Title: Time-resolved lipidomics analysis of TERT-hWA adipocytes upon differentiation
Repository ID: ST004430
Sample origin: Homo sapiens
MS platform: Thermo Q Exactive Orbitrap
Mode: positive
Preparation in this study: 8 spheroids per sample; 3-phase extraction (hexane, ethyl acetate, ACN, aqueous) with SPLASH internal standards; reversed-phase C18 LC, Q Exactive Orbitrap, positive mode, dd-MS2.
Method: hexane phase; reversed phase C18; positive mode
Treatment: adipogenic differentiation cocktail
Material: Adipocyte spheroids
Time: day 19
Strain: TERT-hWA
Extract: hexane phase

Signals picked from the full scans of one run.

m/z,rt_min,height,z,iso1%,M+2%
891.7051,15.24,5.0e4,-,-,-
577.5188,15.29,1.7e5,-,-,-
770.8516,15.29,1.2e5,-,-,-
710.6944,15.29,8.1e4,-,-,-
710.5638,15.29,7.8e4,-,-,-
822.6508,15.29,7.5e4,-,-,-
831.6491,15.29,5.4e4,-,-,-
965.7048,15.29,5.4e4,-,-,-
751.5606,15.29,5.1e4,-,-,-
722.6292,15.33,2.9e5,1,54,-
269.1749,15.33,4.7e4,-,-,-
728.5884,15.38,7.7e4,-,-,-
377.3266,15.38,5.0e4,-,-,-
740.6766,15.42,2.1e5,1,50,-
656.5378,15.42,1.1e5,-,-,-
505.3647,15.42,4.7e4,-,-,-
670.5992,15.47,2.9e5,1,49,-
698.6240,15.47,1.5e5,1,47,-
726.6593,15.47,1.4e5,-,-,-
821.5165,15.47,1.3e5,-,-,-
1051.8153,15.47,1.1e5,-,-,-
828.6207,15.47,1.0e5,-,-,-
272.2222,15.47,4.8e4,-,-,-
548.8289,15.51,1.1e5,-,-,-
462.1473,15.56,5.9e4,-,-,-
304.3003,15.56,4.2e4,-,-,-
774.5746,15.60,2.0e5,1,43,-
717.5441,15.60,1.6e5,1,50,-
779.5302,15.60,1.6e5,-,-,-
755.5617,15.60,1.5e5,-,-,-
645.5439,15.60,1.1e5,-,-,-
640.5892,15.60,9.6e4,-,-,-
269.0747,15.60,4.1e4,-,-,-
850.7492,15.65,8.9e4,-,-,-
855.7054,15.65,5.1e4,-,-,-
394.3015,15.65,5.0e4,-,-,-
391.1079,15.65,4.7e4,-,-,-
835.5921,15.69,6.4e4,-,-,-
701.4097,15.69,5.4e4,-,-,-
773.6063,15.74,2.1e5,1,52,-
796.6824,15.74,1.4e5,1,56,-
442.3035,15.74,4.9e4,-,-,-
271.0332,15.74,4.6e4,-,-,-
727.5860,15.78,1.7e5,1,50,-
847.7402,15.78,7.9e4,-,-,-
571.4360,15.78,5.4e4,-,-,-
606.7882,15.78,4.3e4,-,-,-
252.2173,15.78,4.0e4,-,-,-
465.3779,15.83,5.4e4,-,-,-
549.4884,15.87,1.7e5,-,-,-
821.7231,15.87,1.5e5,-,-,-
547.4731,15.87,7.7e4,-,-,-
470.8126,15.87,6.1e4,-,-,-
495.8345,15.87,5.0e4,-,-,-
268.1756,15.87,4.9e4,-,-,-
270.9780,15.87,4.7e4,-,-,-
408.9177,15.87,4.5e4,-,-,-
478.1787,15.87,4.4e4,-,-,-
810.7189,15.92,1.9e5,1,52,-
815.6744,15.92,1.9e5,1,54,-
675.5548,15.92,1.0e5,-,-,-
852.7669,15.92,5.5e4,-,-,-
322.2228,15.92,4.2e4,-,-,-
893.7225,15.96,1.7e5,1,56,-
719.8546,15.96,5.5e4,-,-,-
289.1414,15.96,4.7e4,-,-,-
288.1808,15.96,4.5e4,-,-,-
888.7659,16.01,1.6e5,1,55,-
974.8134,16.01,3.9e4,-,-,-
891.7077,16.05,6.6e4,-,-,-
271.1155,16.05,5.4e4,-,-,-
857.6635,16.10,2.0e5,1,59,-
883.6785,16.10,1.8e5,1,59,-
850.7528,16.10,5.6e4,-,-,-
615.4881,16.10,4.8e4,-,-,-
310.9133,16.14,5.4e4,-,-,-
529.4624,16.19,1.2e5,-,-,-
809.6074,16.19,1.0e5,-,-,-
393.2882,16.19,6.2e4,-,-,-
773.5430,16.19,5.8e4,-,-,-
385.2923,16.19,4.3e4,-,-,-
315.1781,16.23,9.2e4,-,-,-
377.3265,16.23,5.6e4,-,-,-
497.4251,16.23,5.3e4,-,-,-
269.1749,16.23,4.8e4,-,-,-
794.7237,16.27,3.0e5,1,52,-
780.7079,16.27,1.6e5,1,65,-
437.3629,16.27,1.4e5,-,-,-
1105.8636,16.27,1.1e5,1,70,-
849.6802,16.27,6.6e4,-,-,-
274.2015,16.27,5.4e4,-,-,-
431.9179,16.32,8.1e4,-,-,-
577.5188,16.32,5.8e4,-,-,-
878.7811,16.32,5.8e4,-,-,-
778.6933,16.32,5.5e4,-,-,-
514.8762,16.32,5.2e4,-,-,-
647.5593,16.36,1.4e5,-,-,-
820.7396,16.36,1.1e5,-,-,-
642.6041,16.36,9.5e4,-,-,-
499.9054,16.36,6.2e4,-,-,-
